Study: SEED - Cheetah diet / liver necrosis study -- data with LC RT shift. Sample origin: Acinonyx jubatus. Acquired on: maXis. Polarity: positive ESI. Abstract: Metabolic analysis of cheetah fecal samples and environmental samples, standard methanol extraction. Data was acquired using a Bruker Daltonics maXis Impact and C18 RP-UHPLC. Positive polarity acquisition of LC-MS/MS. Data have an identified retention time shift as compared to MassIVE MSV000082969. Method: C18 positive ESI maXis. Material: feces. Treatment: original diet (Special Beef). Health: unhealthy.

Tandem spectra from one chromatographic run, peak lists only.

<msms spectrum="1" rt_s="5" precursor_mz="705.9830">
<MZ>602.024 622.024 644.008 645.016 685.979 705.981</MZ>
<intensity>176 43 1000 109 55 363</intensity>
</msms>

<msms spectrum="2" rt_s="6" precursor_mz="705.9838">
<MZ>602.020 644.013 645.017 646.008 685.972 705.974</MZ>
<intensity>307 1000 209 54 53 302</intensity>
</msms>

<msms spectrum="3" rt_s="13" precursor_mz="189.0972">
<MZ>68.982 69.984 70.980 83.034 84.960 86.958 86.993 87.994 88.991 96.988 99.029 100.027 101.026 102.970 105.003 106.004 107.000 117.040 118.041 123.014 127.024 128.021 129.021 129.039 135.050 145.035 147.049 163.045</MZ>
<intensity>625 60 102 60 1000 32 978 112 100 93 147 44 52 63 555 67 71 158 47 133 119 37 38 40 81 189 87 51</intensity>
</msms>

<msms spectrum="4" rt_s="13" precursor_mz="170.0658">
<MZ>66.020 68.982 69.983 70.980 82.014 83.033 84.960 86.993 87.994 88.991 95.060 96.989 99.029 100.024 102.971 105.003 106.004 107.001 110.008 117.039 118.037 123.014 128.019 129.022 130.017 135.050 145.034 146.031</MZ>
<intensity>43 740 85 117 94 31 459 1000 113 136 50 153 78 65 48 492 48 47 250 104 28 108 276 47 41 45 33 104</intensity>
</msms>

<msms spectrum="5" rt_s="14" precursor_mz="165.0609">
<MZ>68.981 82.066 83.035 83.051 84.083 84.960 86.991 95.060 99.028 102.970 105.004 117.039 120.981 128.068 144.984 145.032 163.047</MZ>
<intensity>44 22 22 21 21 1000 31 121 72 139 53 40 51 23 21 33 46</intensity>
</msms>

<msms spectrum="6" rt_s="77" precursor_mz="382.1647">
<MZ>84.961 130.051 138.022 156.033 174.044 184.028 185.030 186.026 192.053 202.039 203.039 206.032 220.049 283.096 284.099 301.108</MZ>
<intensity>95 36 57 97 101 1000 35 30 21 944 62 27 295 164 21 21</intensity>
</msms>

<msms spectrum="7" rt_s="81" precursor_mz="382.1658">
<MZ>84.960 138.022 156.034 174.043 184.029 185.031 202.039 203.041 220.049 221.056 255.101 283.097 284.103 301.106</MZ>
<intensity>97 70 138 58 985 67 1000 59 338 33 28 174 23 42</intensity>
</msms>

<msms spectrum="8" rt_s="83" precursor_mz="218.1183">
<MZ>84.961 86.096 100.076 105.071 119.048 122.057 124.990 128.055 132.047 137.059 138.022 140.070 141.996 143.001 146.068 156.012 156.033 158.059 172.005 174.018 174.045 178.070 178.088</MZ>
<intensity>77 48 107 56 52 1000 57 130 45 368 130 37 34 34 67 98 168 78 103 34 149 44 53</intensity>
</msms>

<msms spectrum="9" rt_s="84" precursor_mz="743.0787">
<MZ>122.058 622.028 644.011 645.011 646.023</MZ>
<intensity>156 60 1000 276 41</intensity>
</msms>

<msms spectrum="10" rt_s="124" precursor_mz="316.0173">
<MZ>136.062 210.973 211.975 216.990 228.985 229.982 238.988 246.995 262.969 265.006 266.017 267.008 280.976 283.021</MZ>
<intensity>81 866 96 55 774 56 50 718 46 1000 68 64 99 179</intensity>
</msms>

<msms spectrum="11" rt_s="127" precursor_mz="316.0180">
<MZ>114.068 136.062 210.973 228.985 229.987 230.980 244.959 246.996 247.993 248.991 254.952 255.995 265.006 266.005 267.002 283.015</MZ>
<intensity>62 106 683 595 77 70 91 871 88 62 98 60 1000 53 96 321</intensity>
</msms>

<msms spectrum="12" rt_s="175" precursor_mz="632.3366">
<MZ>102.056 127.089 155.033 157.097 173.093 186.097 271.175 332.183 349.080 357.172 393.145 412.230 419.151 514.248 632.336</MZ>
<intensity>67 52 71 59 56 53 61 58 56 55 54 89 58 54 1000</intensity>
</msms>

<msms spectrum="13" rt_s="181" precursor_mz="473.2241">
<MZ>70.065 116.071 129.102 161.072 166.050 173.092 187.108 195.076 196.079 213.088 215.139 223.071 224.075 232.145 250.094 294.144 295.146 322.140</MZ>
<intensity>20 138 20 28 26 28 29 548 74 40 26 1000 138 25 24 98 25 72</intensity>
</msms>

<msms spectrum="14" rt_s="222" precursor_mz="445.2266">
<MZ>86.097 120.081 184.090 185.097 186.097 187.094 187.142 188.071 188.107 201.116 202.122 203.126 216.139 217.142 342.163 343.165 401.236 402.242</MZ>
<intensity>33 28 582 332 33 23 24 20 138 114 148 24 1000 185 114 20 182 49</intensity>
</msms>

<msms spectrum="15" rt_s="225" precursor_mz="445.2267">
<MZ>86.097 110.071 120.079 184.090 185.097 186.093 187.145 188.107 197.128 201.115 202.123 209.132 215.140 216.138 217.142 228.138 260.032 342.166 358.157 401.235 402.240</MZ>
<intensity>65 32 58 489 397 50 22 118 34 96 80 20 43 1000 175 24 35 92 20 188 63</intensity>
</msms>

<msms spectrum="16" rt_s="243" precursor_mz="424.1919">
<MZ>85.029 120.082 124.074 126.022 130.087 164.055 166.086 180.102 181.055 181.105 182.109 194.121 208.097 303.168 313.134 328.252 346.262</MZ>
<intensity>174 68 108 90 51 51 49 1000 98 322 66 62 241 159 60 111 51</intensity>
</msms>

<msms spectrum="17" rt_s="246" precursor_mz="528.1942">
<MZ>70.065 120.081 143.116 148.004 180.102 183.147 196.944 201.127 214.953 232.964 303.172 371.186 389.201 409.135 425.223 427.144 445.159 451.151 485.147 487.167 488.170 489.167 490.169 503.159 505.177 506.183 507.179 523.186</MZ>
<intensity>31 23 22 48 70 23 46 23 58 28 27 40 37 46 25 34 22 22 47 440 95 22 22 50 1000 213 80 46</intensity>
</msms>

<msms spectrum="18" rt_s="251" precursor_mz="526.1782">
<MZ>196.944 369.175 387.185 388.190 405.195 406.199 423.206 467.141 485.152 486.155 487.154 503.162 504.167 505.162 521.169</MZ>
<intensity>29 63 101 30 94 24 51 36 611 154 60 1000 245 91 35</intensity>
</msms>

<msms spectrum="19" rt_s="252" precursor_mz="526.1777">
<MZ>70.065 86.097 132.086 132.102 148.006 180.102 181.103 214.956 303.170 343.148 369.172 387.185 388.197 393.197 405.195 407.175 423.199 424.212 425.128 467.150 470.187 485.151 486.158 487.162 503.162 504.164 505.162 521.178</MZ>
<intensity>29 54 31 31 95 197 30 28 31 32 46 152 31 34 121 31 44 41 45 37 29 607 153 48 1000 276 88 55</intensity>
</msms>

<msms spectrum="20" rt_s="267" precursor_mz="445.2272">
<MZ>91.053 93.071 95.084 99.044 136.072 154.135 166.083 180.104 184.091 185.098 187.149 188.107 189.112 189.163 202.122 203.130 216.102 216.139 217.142 233.087 287.129 294.156 326.130 327.140 342.172 343.163 401.235 402.244</MZ>
<intensity>35 38 41 41 43 105 37 50 69 105 42 169 58 49 289 36 92 1000 126 150 35 49 40 72 65 47 275 84</intensity>
</msms>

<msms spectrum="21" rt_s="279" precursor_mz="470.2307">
<MZ>145.099 162.113 170.094 180.102 197.141 211.147 225.129 227.141 233.152 235.171 241.132 268.181 271.205 293.193 303.176 311.199 317.153 327.137 345.145 346.147 347.148 351.235 369.241 370.243 387.254 429.248 449.310 467.322</MZ>
<intensity>28 27 83 84 64 30 27 36 29 28 82 27 28 31 26 73 32 53 1000 248 36 26 222 37 47 27 64 49</intensity>
</msms>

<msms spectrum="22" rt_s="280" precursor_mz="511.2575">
<MZ>145.102 180.104 241.132 353.180 371.183 372.190 389.199 390.205 391.205 401.101 407.211 412.307 413.307 430.234 447.240 451.139 453.168 465.256 469.159 470.163 471.157 487.166 488.169 489.171 491.334 509.255 509.289 511.256</MZ>
<intensity>52 68 81 54 121 53 304 73 49 45 49 115 83 81 65 81 47 79 650 174 63 1000 225 148 44 47 61 47</intensity>
</msms>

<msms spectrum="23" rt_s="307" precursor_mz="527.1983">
<MZ>109.103 126.023 147.117 159.115 225.166 253.192 254.202 281.223 355.263 393.210 394.215 395.215 395.294 396.293 411.220 412.229 413.303 429.231 430.233 447.244 448.242 465.256 473.312 491.179 492.178 509.186 510.189 527.197</MZ>
<intensity>62 39 42 48 46 45 39 43 107 737 207 65 240 77 1000 254 45 505 133 268 54 69 45 137 67 196 45 550</intensity>
</msms>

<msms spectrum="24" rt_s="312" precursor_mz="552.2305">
<MZ>107.085 147.119 159.117 215.182 357.276 393.213 394.214 395.228 396.231 411.219 412.217 413.238 414.240 415.242 429.228 431.248 432.249 491.177 493.194 494.198 495.191 509.190 511.204 512.206 513.204 527.198 529.213 549.344</MZ>
<intensity>44 50 55 42 70 187 52 747 263 276 43 1000 219 47 79 297 76 81 793 247 87 88 460 112 82 60 73 48</intensity>
</msms>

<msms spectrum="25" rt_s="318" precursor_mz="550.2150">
<MZ>289.148 355.265 393.210 411.222 412.223 413.234 429.230 430.236 431.243 447.242 448.246 449.240 465.256 493.188 509.190 510.191 511.195 527.199 528.203 529.203 530.197 545.209 546.215 547.222 547.322 548.323</MZ>
<intensity>22 23 25 426 98 35 434 121 20 928 303 27 46 25 667 202 62 1000 302 135 27 301 57 25 58 22</intensity>
</msms>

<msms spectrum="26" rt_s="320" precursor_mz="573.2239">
<MZ>164.921 166.087 167.090 180.105 283.060 284.064 291.169 413.238 430.125 448.140 449.146 450.152 451.151 493.192 511.203 529.213</MZ>
<intensity>23 268 50 30 170 29 26 32 22 1000 300 66 31 34 20 46</intensity>
</msms>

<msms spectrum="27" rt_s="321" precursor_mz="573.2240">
<MZ>142.938 164.922 166.087 180.100 182.085 213.165 227.181 255.171 283.063 319.245 337.254 395.222 413.238 414.235 432.244 448.140 449.145 450.154 456.349 475.184 493.191 511.194 512.201 515.175 529.209 530.209 571.262</MZ>
<intensity>94 112 206 68 50 39 46 37 169 44 60 105 48 67 42 1000 373 154 92 37 81 111 57 34 80 44 54</intensity>
</msms>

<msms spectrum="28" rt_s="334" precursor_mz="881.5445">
<MZ>245.154 337.255 339.268 355.264 356.268 357.279 358.283 373.275 374.279 375.284 391.284</MZ>
<intensity>27 41 44 1000 264 489 124 687 200 29 32</intensity>
</msms>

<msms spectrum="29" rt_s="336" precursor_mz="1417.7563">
<MZ>339.270 357.280 358.283 359.285 375.290 376.294 423.364 441.375 473.257 749.570 750.578 767.581 768.586 785.595 847.538 848.546 865.549 866.556</MZ>
<intensity>49 1000 246 36 223 59 24 36 24 34 22 73 40 25 45 23 46 30</intensity>
</msms>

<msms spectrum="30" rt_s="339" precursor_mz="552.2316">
<MZ>135.120 180.102 181.107 303.169 329.115 347.130 348.129 365.138 366.139 395.228 396.233 413.237 414.240 427.085 431.246 432.247 445.096 493.193 494.197 495.188 511.203 512.209 513.203 513.357 529.211 530.217 531.215 547.222</MZ>
<intensity>68 888 111 253 170 336 109 244 70 774 242 1000 210 121 304 126 101 806 214 83 861 195 62 169 610 222 106 137</intensity>
</msms>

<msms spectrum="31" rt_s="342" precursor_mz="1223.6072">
<MZ>347.129 365.139 452.190 506.200 508.212 509.216 615.318 631.282 632.285 633.285 635.274 637.295 1223.607</MZ>
<intensity>41 29 26 23 92 24 34 1000 397 92 22 42 447</intensity>
</msms>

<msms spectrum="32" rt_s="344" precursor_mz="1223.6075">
<MZ>347.129 365.140 452.180 506.196 508.214 509.218 615.316 631.281 632.289 633.287 637.298 1223.610</MZ>
<intensity>35 49 30 25 92 23 68 1000 350 85 49 342</intensity>
</msms>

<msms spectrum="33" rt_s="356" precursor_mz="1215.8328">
<MZ>805.531 823.540 824.543 825.546 826.550</MZ>
<intensity>33 1000 491 143 32</intensity>
</msms>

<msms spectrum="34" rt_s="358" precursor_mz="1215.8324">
<MZ>435.249 819.509 820.516 821.524 822.527 823.540 824.543 825.547 826.543 827.543</MZ>
<intensity>23 52 44 665 333 1000 493 164 31 25</intensity>
</msms>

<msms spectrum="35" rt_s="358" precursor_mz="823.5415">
<MZ>355.264 357.281 413.237 429.240 430.244 431.248 432.252 433.266 435.247 447.237 449.260 450.267 465.253 466.258 467.269 468.271 607.356 618.387 625.381 625.876 626.384 627.388 805.525 806.530 807.533 820.509 821.524 823.538</MZ>
<intensity>25 55 101 139 40 175 89 30 86 92 168 38 77 26 127 39 25 30 55 30 62 33 111 36 29 28 497 1000</intensity>
</msms>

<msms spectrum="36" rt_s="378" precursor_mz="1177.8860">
<MZ>339.269 340.272 357.280 358.283 359.286 375.290 376.293 393.300 767.582 768.586 785.593 786.596 787.600</MZ>
<intensity>81 21 1000 348 44 237 64 28 38 21 193 108 29</intensity>
</msms>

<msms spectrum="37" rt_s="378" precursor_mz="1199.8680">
<MZ>415.283 416.286 417.290 433.294 434.297 807.575 808.578 809.583</MZ>
<intensity>1000 262 40 119 32 174 94 26</intensity>
</msms>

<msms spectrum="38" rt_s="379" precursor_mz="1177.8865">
<MZ>339.269 340.273 357.280 358.283 359.286 375.290 376.293 393.300 767.583 785.593 786.597 787.601</MZ>
<intensity>85 21 1000 355 44 229 59 26 35 170 93 25</intensity>
</msms>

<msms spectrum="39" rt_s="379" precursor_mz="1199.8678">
<MZ>413.267 415.283 416.287 417.289 433.294 434.298 807.576 808.579 809.582</MZ>
<intensity>40 1000 260 43 116 30 160 87 23</intensity>
</msms>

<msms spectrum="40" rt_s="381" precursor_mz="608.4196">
<MZ>149.133 161.132 163.149 165.091 195.139 215.180 221.154 247.170 275.199 339.270 355.264 357.279 358.283 359.287 402.261 410.259 411.261 413.236 429.233 430.233 431.247 432.250 447.243 448.244 449.258 450.262 465.254 467.271</MZ>
<intensity>37 39 38 64 37 55 47 39 41 46 41 1000 269 37 36 44 40 86 240 42 302 92 223 42 365 78 50 123</intensity>
</msms>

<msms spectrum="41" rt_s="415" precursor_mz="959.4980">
<MZ>589.318 959.499</MZ>
<intensity>49 1000</intensity>
</msms>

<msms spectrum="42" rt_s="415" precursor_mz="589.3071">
<MZ>124.077 180.102 181.104 271.144 297.122 299.139 300.144 301.153 303.166 304.175 464.220 465.219 486.376 589.310</MZ>
<intensity>37 365 53 26 35 1000 214 52 124 21 119 29 21 32</intensity>
</msms>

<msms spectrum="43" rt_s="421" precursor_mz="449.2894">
<MZ>121.105 144.100 165.092 259.168 449.287</MZ>
<intensity>29 28 153 45 1000</intensity>
</msms>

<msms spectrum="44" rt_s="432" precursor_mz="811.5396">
<MZ>147.114 175.148 189.167 203.180 209.152 235.177 237.186 331.263 359.297 381.316 397.305 398.314 399.328 400.327 491.307 811.541</MZ>
<intensity>40 69 66 55 36 38 46 39 56 61 37 38 1000 429 39 995</intensity>
</msms>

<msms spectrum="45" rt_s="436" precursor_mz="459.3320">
<MZ>80.948 451.275 457.328 459.333</MZ>
<intensity>34 53 290 1000</intensity>
</msms>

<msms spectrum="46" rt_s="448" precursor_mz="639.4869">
<MZ>123.043 321.214 322.212 339.164 339.221 340.223 341.228 345.235 357.232 358.233 359.241 375.238 376.240 639.483</MZ>
<intensity>40 143 80 135 869 230 39 57 1000 242 81 298 39 243</intensity>
</msms>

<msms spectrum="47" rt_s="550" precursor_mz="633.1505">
<MZ>184.888 209.079 223.064 225.055 266.999 268.993 282.053 283.053 285.007 299.065 300.064 301.059 355.065 356.063 357.065 359.066 631.563 633.151</MZ>
<intensity>23 38 68 20 31 24 20 44 23 23 20 29 56 30 60 24 23 1000</intensity>
</msms>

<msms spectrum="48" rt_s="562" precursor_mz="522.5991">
<MZ>270.316 522.597</MZ>
<intensity>44 1000</intensity>
</msms>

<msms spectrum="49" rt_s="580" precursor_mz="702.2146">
<MZ>73.046 149.046 167.056 223.063 224.064 225.042 266.998 281.053 282.053 285.011 286.009 297.083 299.061 300.064 301.065 341.020 342.023 355.069 356.073 357.070 358.069 359.029 360.033 361.030 371.103 373.083 429.090 431.078</MZ>
<intensity>118 98 87 383 96 199 171 201 138 173 123 118 317 70 79 163 97 1000 335 195 75 414 179 114 296 66 221 70</intensity>
</msms>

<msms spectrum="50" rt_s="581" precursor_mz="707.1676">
<MZ>73.046 184.886 197.076 223.063 224.067 225.062 267.004 281.057 285.014 286.001 286.027 299.067 301.061 355.067 356.071 357.071 358.065 360.032 361.035 431.091 705.529 707.169</MZ>
<intensity>19 18 19 64 26 25 22 18 20 17 22 42 21 46 18 38 25 32 25 26 22 1000</intensity>
</msms>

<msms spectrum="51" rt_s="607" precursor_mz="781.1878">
<MZ>223.063 225.049 266.998 281.053 282.053 284.051 285.009 286.008 287.011 299.063 300.062 301.060 341.020 355.070 356.072 357.067 358.070 359.030 359.067 360.027 361.026 371.104 372.099 373.094 375.100 429.082 431.087 781.188</MZ>
<intensity>57 32 46 43 27 28 46 36 44 87 40 52 24 150 115 171 66 42 25 48 60 45 42 24 24 33 86 1000</intensity>
</msms>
